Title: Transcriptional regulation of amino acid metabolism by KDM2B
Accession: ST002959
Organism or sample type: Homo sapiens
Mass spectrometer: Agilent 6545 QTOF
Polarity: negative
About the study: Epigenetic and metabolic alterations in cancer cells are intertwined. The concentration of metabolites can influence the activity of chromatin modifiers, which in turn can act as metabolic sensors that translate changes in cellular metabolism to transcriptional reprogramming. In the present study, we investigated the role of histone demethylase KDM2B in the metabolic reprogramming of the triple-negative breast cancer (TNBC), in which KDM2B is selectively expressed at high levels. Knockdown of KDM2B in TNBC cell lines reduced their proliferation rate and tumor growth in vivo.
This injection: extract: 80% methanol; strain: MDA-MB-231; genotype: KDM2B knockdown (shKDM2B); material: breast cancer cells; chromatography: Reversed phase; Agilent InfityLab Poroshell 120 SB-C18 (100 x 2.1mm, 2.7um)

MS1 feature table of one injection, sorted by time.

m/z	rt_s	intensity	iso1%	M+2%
247.0390	130	1.4e5	-	-
187.1079	130	8.7e4	-	-
88.0025	130	5.5e4	-	-
214.9957	130	4.3e4	-	-
330.0355	131	3.2e5	9	40
99.0073	131	2.5e5	-	-
185.0059	131	2.3e5	-	-
251.0706	131	6.7e4	-	-
257.0271	131	6.5e4	-	-
236.9779	131	4.9e4	-	-
378.0963	132	1.5e5	16	33
343.1224	132	6.7e4	-	-
174.0082	132	5.1e4	-	-
352.0172	132	3.8e4	-	-
279.8581	133	1.2e5	-	-
277.8606	133	1.2e5	-	-
281.8548	133	3.9e4	-	-
272.8724	133	4.2e4	-	-
246.0168	134	3.1e5	-	-
261.0278	134	1.2e5	-	-
288.1198	134	7.4e4	-	-
310.8460	134	4.0e4	-	-
285.0730	134	3.8e4	-	-
308.8491	134	3.8e4	-	-
92.9265	135	3.5e5	-	-
190.9277	135	2.0e5	-	-
160.8407	135	1.2e5	-	-
193.8145	135	9.2e4	-	-
325.0650	135	4.6e4	-	-
584.1400	135	1.2e5	-	-
180.8987	135	7.4e4	-	-
198.9357	135	7.0e4	-	-
225.8970	135	5.1e4	-	-
206.0472	135	4.3e4	-	-
201.8014	136	1.9e5	3	9
235.9260	136	1.5e5	-	-
132.9450	136	1.2e5	-	-
178.0162	136	7.3e4	-	-
221.8510	136	7.2e4	-	-
213.8884	136	6.2e4	-	-
215.8858	136	4.2e4	-	-
390.1152	136	3.7e4	13	-
231.1347	136	8.0e4	13	-
223.8483	136	5.6e4	12	-
209.8332	136	4.4e4	-	-
205.8390	137	1.4e5	-	-
173.0922	137	1.4e5	-	-
207.8360	137	1.3e5	-	-
102.9553	137	3.6e5	-	-
543.9658	138	3.8e4	-	-
342.0743	139	3.0e5	-	-
189.0205	139	1.5e5	-	-
418.0711	139	5.0e4	-	-
217.1186	139	8.1e4	-	-
180.9721	140	5.1e4	-	-
386.0957	140	3.4e5	32	-
336.0874	140	1.7e5	12	-
276.0173	140	1.6e5	11	-
795.1796	140	1.1e5	29	16
229.0822	140	8.7e4	8	-
406.1043	140	5.6e4	-	-
361.1067	140	5.3e4	17	46
522.9871	140	5.0e4	-	-
356.0685	140	3.6e4	-	-
257.0781	141	3.1e5	-	-
190.9975	141	1.9e5	-	-
513.0974	141	1.7e5	19	7
161.0252	141	1.6e5	-	-
190.0009	141	1.5e5	-	-
166.0267	141	6.6e4	-	-
689.9969	141	6.1e4	32	-
120.0143	141	5.3e4	-	-
248.0234	141	5.0e4	-	-
218.0302	141	5.0e4	-	-
203.0338	141	4.8e4	-	-
284.0254	141	4.0e4	-	-
258.1458	142	3.1e5	15	-
198.0737	142	1.9e5	7	-
98.9476	142	8.6e4	-	-
123.0087	142	4.6e4	-	-
234.0783	142	3.6e4	-	-
265.9886	142	7.2e4	-	-
260.0455	142	5.4e4	-	-
219.0268	142	4.7e4	-	-
231.0983	143	1.4e5	11	-
290.9292	143	6.9e4	-	-
292.9257	143	5.5e4	-	-
160.0288	143	4.0e4	-	-
275.0099	143	3.9e4	-	-
309.1093	145	2.5e5	15	-
321.0489	145	1.2e5	14	-
286.1884	145	4.3e4	-	-
451.1023	146	1.3e5	19	-
441.0733	146	1.1e5	-	-
481.0920	146	5.9e4	22	-
443.0705	146	4.8e4	-	-
235.9258	146	1.3e5	-	-
225.8970	146	4.4e4	-	-
190.9277	147	2.1e5	-	-
201.8015	147	1.0e5	-	-
146.9373	147	1.0e5	-	-
205.8391	147	9.7e4	-	-
180.8987	147	7.0e4	-	-
193.8146	147	6.3e4	-	-
399.1091	147	4.6e4	16	-
215.8677	147	4.2e4	-	-
223.8484	147	4.2e4	-	-
236.0784	148	4.6e4	-	-
161.0446	149	1.4e5	-	-
262.1293	149	3.6e4	-	-
292.0432	149	4.0e4	-	-
147.0096	150	1.3e5	-	-
144.0338	150	1.1e5	-	-
292.9257	150	6.9e4	9	-
689.9968	150	6.2e4	26	9
275.0098	150	3.8e4	-	-
276.0172	151	2.5e5	9	10
198.0737	151	2.0e5	-	-
161.0252	151	1.7e5	-	-
162.8379	151	1.3e5	4	-
146.0254	151	1.1e5	-	-
265.9886	151	1.1e5	8	30
174.0444	151	9.4e4	-	-
361.1065	151	9.1e4	15	50
406.1043	151	8.2e4	18	-
219.0269	151	7.5e4	-	-
188.0449	151	7.1e4	-	-
295.0423	151	6.8e4	-	-
260.0455	151	6.4e4	-	-
203.0336	151	4.9e4	-	-
255.9598	151	3.8e4	-	-
283.1643	151	3.6e4	-	-
228.0637	151	3.6e4	-	-
190.0008	151	1.6e5	-	-
290.9292	151	7.2e4	-	-
172.0606	151	7.2e4	-	-
160.0970	151	6.1e4	-	-
217.0344	151	5.5e4	-	-
284.0251	151	5.5e4	-	-
120.0143	151	4.3e4	-	-
202.0374	151	4.1e4	-	-
180.9721	151	4.0e4	-	-
176.0361	152	2.6e5	-	-
190.9975	152	2.2e5	-	-
162.9854	152	7.6e4	-	-
200.0557	152	5.0e4	-	-
433.1943	152	4.2e4	17	-
162.0412	152	1.8e5	-	-
251.1038	152	1.5e5	14	-
199.0717	152	9.4e4	-	-
173.0447	152	7.3e4	-	-
321.0149	152	4.0e4	-	-
196.0722	154	2.7e5	-	-
207.0312	154	1.0e5	-	-
453.0762	154	9.0e4	17	10
263.0708	154	4.1e4	-	-
279.0654	154	4.0e4	-	-
173.0058	155	7.9e4	-	-
360.1418	155	4.9e4	-	-
305.0453	157	3.3e5	-	-
237.0878	157	8.0e4	11	-
740.1873	157	5.4e4	35	11
133.0494	159	2.4e5	-	-
205.8391	159	1.7e5	-	-
178.9995	159	1.2e5	-	-
193.8146	159	9.4e4	-	-
215.8677	159	5.4e4	-	-
604.9051	159	4.9e4	-	-
188.0243	160	3.6e4	-	-
209.8333	160	5.0e4	-	-
201.8014	161	1.9e5	-	-
98.0233	161	1.8e5	-	-
213.8885	161	5.6e4	-	-
277.0859	161	1.8e5	10	5
160.0240	161	6.2e4	-	-
198.8075	161	4.5e4	-	-
364.1191	162	1.1e5	14	-
207.8360	162	1.6e5	-	-
164.9263	162	9.0e4	-	-
273.0725	162	7.5e4	11	-
360.1272	164	3.6e4	18	-
337.0447	164	1.3e5	12	-
286.0506	165	9.4e4	-	-
482.1456	165	6.0e4	24	-
225.8970	165	5.7e4	-	-
317.0984	165	4.4e4	-	-
400.0789	166	1.1e5	-	-
415.2307	166	6.5e4	16	-
163.0048	166	5.0e4	-	-
479.0918	167	6.3e4	18	8
464.0986	167	3.6e4	-	-
274.1414	168	6.1e4	13	-
302.1354	168	4.8e4	19	-
235.0719	168	3.7e4	-	-
88.0025	169	5.6e4	-	-
262.8614	169	4.3e4	-	-
226.8840	170	1.2e5	-	-
228.8807	170	7.5e4	-	-
281.9503	170	5.5e4	-	-
359.1568	170	4.2e4	-	-
